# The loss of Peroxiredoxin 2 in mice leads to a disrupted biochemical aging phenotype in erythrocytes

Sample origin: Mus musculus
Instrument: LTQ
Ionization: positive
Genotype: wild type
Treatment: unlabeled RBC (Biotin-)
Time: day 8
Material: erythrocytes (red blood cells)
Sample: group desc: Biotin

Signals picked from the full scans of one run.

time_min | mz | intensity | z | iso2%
5.22 | 675.5 | 1.3e4 | - | -
5.22 | 583.0 | 1.1e4 | - | -
5.23 | 278.2 | 7.8e4 | - | -
5.23 | 169.1 | 4.9e4 | - | -
5.23 | 427.2 | 3.7e4 | - | -
5.23 | 552.2 | 3.7e4 | - | -
5.23 | 249.2 | 3.0e4 | - | -
5.23 | 639.8 | 2.1e4 | - | -
5.23 | 444.5 | 1.9e4 | - | -
5.23 | 840.0 | 1.7e4 | - | -
5.23 | 607.9 | 1.7e4 | - | -
5.23 | 569.5 | 1.2e4 | - | -
5.24 | 368.3 | 7.6e4 | - | -
5.24 | 242.3 | 3.8e4 | - | -
5.24 | 332.3 | 2.7e4 | - | -
5.24 | 518.0 | 2.6e4 | - | -
5.24 | 684.1 | 2.6e4 | - | -
5.24 | 755.9 | 2.0e4 | - | -
5.24 | 266.3 | 1.5e4 | - | -
5.24 | 570.4 | 1.5e4 | - | -
5.24 | 549.2 | 1.3e4 | - | -
5.24 | 336.3 | 8.0e4 | - | -
5.24 | 363.2 | 6.5e4 | - | -
5.24 | 293.1 | 5.7e4 | - | -
5.24 | 649.7 | 4.9e4 | - | -
5.24 | 366.2 | 4.4e4 | - | -
5.24 | 265.2 | 4.1e4 | - | -
5.24 | 682.6 | 3.4e4 | - | -
5.24 | 715.5 | 2.3e4 | - | -
5.24 | 350.0 | 2.2e4 | - | -
5.24 | 804.3 | 2.0e4 | - | -
5.24 | 635.3 | 1.4e4 | - | -
5.24 | 496.3 | 1.1e4 | - | -
5.24 | 162.1 | 1.1e4 | - | -
5.24 | 192.2 | 1.1e4 | - | -
5.25 | 423.1 | 7.3e4 | - | -
5.25 | 365.2 | 5.0e4 | - | -
5.25 | 545.5 | 1.8e4 | - | -
5.25 | 543.4 | 1.4e4 | - | -
5.25 | 461.9 | 1.3e4 | - | -
5.26 | 213.2 | 5.7e4 | - | -
5.26 | 480.0 | 4.5e4 | - | -
5.26 | 590.1 | 4.2e4 | - | -
5.26 | 591.4 | 3.2e4 | - | -
5.26 | 282.2 | 2.6e4 | - | -
5.26 | 498.1 | 2.5e4 | - | -
5.26 | 707.5 | 1.9e4 | - | -
5.26 | 844.5 | 1.4e4 | - | -
5.26 | 541.2 | 1.2e4 | - | -
5.26 | 576.3 | 1.1e4 | - | -
5.26 | 276.1 | 7.0e4 | - | -
5.26 | 776.4 | 4.4e4 | - | -
5.26 | 600.3 | 3.6e4 | - | -
5.26 | 836.0 | 3.1e4 | - | -
5.26 | 651.2 | 3.0e4 | 1 | -
5.26 | 232.1 | 2.9e4 | - | -
5.26 | 737.7 | 2.8e4 | - | -
5.26 | 904.0 | 2.7e4 | - | -
5.26 | 796.6 | 2.7e4 | - | -
5.26 | 610.0 | 2.4e4 | - | -
5.26 | 483.3 | 2.2e4 | - | -
5.26 | 821.5 | 2.2e4 | - | -
5.26 | 902.2 | 2.1e4 | - | -
5.26 | 851.8 | 1.7e4 | - | -
5.26 | 593.7 | 1.4e4 | - | -
5.26 | 524.8 | 1.2e4 | - | -
5.27 | 863.0 | 4.7e4 | 1 | -
5.27 | 903.4 | 3.8e4 | - | -
5.27 | 835.0 | 3.4e4 | - | -
5.27 | 709.1 | 2.3e4 | - | -
5.27 | 829.4 | 2.1e4 | - | -
5.27 | 806.3 | 1.8e4 | - | -
5.27 | 637.3 | 1.7e4 | - | -
5.27 | 522.0 | 1.6e4 | - | -
5.28 | 314.1 | 7.4e4 | - | -
5.28 | 394.5 | 4.7e4 | - | -
5.28 | 572.4 | 4.6e4 | 1 | -
5.28 | 267.3 | 3.9e4 | - | -
5.28 | 762.4 | 3.9e4 | 1 | -
5.28 | 874.4 | 3.1e4 | - | -
5.28 | 750.8 | 3.0e4 | - | -
5.28 | 466.2 | 2.8e4 | - | -
5.28 | 519.3 | 2.7e4 | - | -
5.28 | 768.7 | 2.3e4 | - | -
5.28 | 817.6 | 2.2e4 | - | -
5.28 | 594.4 | 2.0e4 | - | -
5.28 | 529.9 | 1.8e4 | - | -
5.28 | 756.3 | 1.8e4 | - | -
5.28 | 866.4 | 1.6e4 | - | -
5.29 | 479.0 | 7.1e4 | - | -
5.29 | 837.3 | 4.0e4 | - | -
5.29 | 856.6 | 3.4e4 | - | -
5.29 | 744.8 | 3.0e4 | - | -
5.29 | 674.3 | 2.6e4 | - | -
5.29 | 642.6 | 2.6e4 | - | -
5.29 | 738.8 | 2.5e4 | - | -
5.29 | 788.3 | 2.1e4 | - | -
5.29 | 789.4 | 2.1e4 | - | -
5.29 | 767.7 | 1.9e4 | - | -
5.29 | 684.7 | 1.9e4 | - | -
5.29 | 553.3 | 1.5e4 | - | -
5.29 | 596.5 | 1.4e4 | - | -
5.29 | 766.4 | 1.4e4 | - | -
5.29 | 652.6 | 1.2e4 | - | -
5.29 | 134.4 | 1.2e4 | - | -
5.29 | 252.2 | 1.2e4 | - | -
5.29 | 800.4 | 6.8e4 | - | -
5.29 | 712.7 | 6.1e4 | - | -
5.29 | 227.2 | 6.0e4 | - | -
5.29 | 295.1 | 5.9e4 | - | -
5.29 | 371.6 | 3.9e4 | - | -
5.29 | 294.2 | 3.8e4 | - | -
5.29 | 451.1 | 3.6e4 | - | -
5.29 | 784.8 | 3.6e4 | - | -
5.29 | 718.3 | 3.2e4 | - | -
5.29 | 898.6 | 2.6e4 | - | -
5.29 | 864.5 | 2.6e4 | - | -
5.29 | 814.3 | 2.6e4 | - | -
5.29 | 492.1 | 2.3e4 | - | -
5.29 | 694.7 | 2.1e4 | - | -
5.29 | 795.8 | 1.9e4 | - | -
5.29 | 897.5 | 1.8e4 | - | -
5.29 | 613.7 | 1.6e4 | - | -
5.29 | 596.1 | 1.6e4 | - | -
5.29 | 877.7 | 1.5e4 | - | -
5.29 | 463.1 | 1.3e4 | - | -
5.30 | 857.9 | 7.1e4 | - | -
5.30 | 296.1 | 5.0e4 | - | -
5.30 | 712.2 | 4.5e4 | - | -
5.30 | 578.4 | 4.1e4 | - | -
5.30 | 831.2 | 3.7e4 | - | -
5.30 | 736.8 | 2.8e4 | - | -
5.30 | 611.3 | 2.8e4 | - | -
5.30 | 766.8 | 2.4e4 | - | -
5.30 | 710.6 | 1.9e4 | - | -
5.30 | 612.4 | 1.9e4 | - | -
5.30 | 499.3 | 1.8e4 | - | -
5.30 | 149.1 | 1.7e4 | - | -
5.30 | 702.4 | 1.7e4 | - | -
5.30 | 744.0 | 1.7e4 | - | -
5.30 | 618.3 | 1.6e4 | - | -
5.30 | 879.2 | 1.3e4 | - | -
5.30 | 577.3 | 2.8e4 | - | -
5.30 | 726.4 | 2.8e4 | - | -
5.30 | 689.3 | 2.6e4 | 1 | -
5.30 | 810.0 | 2.5e4 | - | -
5.30 | 700.7 | 2.4e4 | - | -
5.30 | 699.5 | 2.2e4 | - | -
5.30 | 670.0 | 1.7e4 | - | -
5.30 | 866.8 | 1.7e4 | - | -
5.30 | 839.5 | 1.6e4 | - | -
5.30 | 473.2 | 1.5e4 | - | -
5.31 | 305.3 | 7.6e4 | - | -
5.31 | 256.4 | 7.5e4 | - | -
5.31 | 723.9 | 7.0e4 | - | -
5.31 | 458.1 | 6.5e4 | - | -
5.31 | 415.4 | 5.2e4 | - | -
5.31 | 680.1 | 3.5e4 | - | -
5.31 | 742.4 | 3.2e4 | - | -
5.31 | 688.2 | 2.9e4 | - | -
5.31 | 253.2 | 2.9e4 | - | -
5.31 | 254.2 | 2.6e4 | - | -
5.31 | 617.9 | 2.1e4 | - | -
5.31 | 691.4 | 2.1e4 | - | -
5.31 | 842.5 | 2.0e4 | - | -
5.31 | 497.4 | 2.0e4 | - | -
5.31 | 589.6 | 1.9e4 | - | -
5.31 | 526.1 | 1.7e4 | - | -
5.31 | 516.1 | 1.6e4 | - | -
5.32 | 729.3 | 6.8e4 | 1 | -
5.32 | 387.3 | 6.7e4 | - | -
5.32 | 244.1 | 6.1e4 | - | -
5.32 | 728.4 | 6.1e4 | - | -
5.32 | 801.4 | 4.3e4 | - | -
5.32 | 668.4 | 2.7e4 | - | -
5.32 | 804.6 | 2.6e4 | - | -
5.32 | 614.6 | 2.4e4 | - | -
5.32 | 588.6 | 1.6e4 | - | -
5.32 | 630.4 | 5.3e4 | 1 | -
5.32 | 443.3 | 3.8e4 | - | -
5.32 | 532.3 | 3.4e4 | - | -
5.32 | 481.3 | 3.1e4 | - | -
5.32 | 687.0 | 2.4e4 | - | -
5.32 | 690.3 | 1.9e4 | - | -
5.32 | 564.3 | 1.8e4 | - | -
5.32 | 549.5 | 1.6e4 | - | -
5.33 | 390.4 | 7.3e4 | - | -
5.33 | 727.4 | 5.9e4 | - | -
5.33 | 171.2 | 3.8e4 | - | -
5.33 | 449.1 | 3.2e4 | - | -
5.33 | 647.3 | 3.0e4 | - | -
5.33 | 462.3 | 2.7e4 | - | -
5.33 | 509.2 | 2.5e4 | - | -
5.33 | 747.1 | 2.5e4 | - | -
5.33 | 739.3 | 2.4e4 | - | -
5.33 | 640.2 | 2.1e4 | - | -
5.33 | 774.8 | 2.0e4 | - | -
5.33 | 118.2 | 1.5e4 | - | -
5.34 | 574.3 | 6.6e4 | 1 | -
5.34 | 286.1 | 5.8e4 | - | -
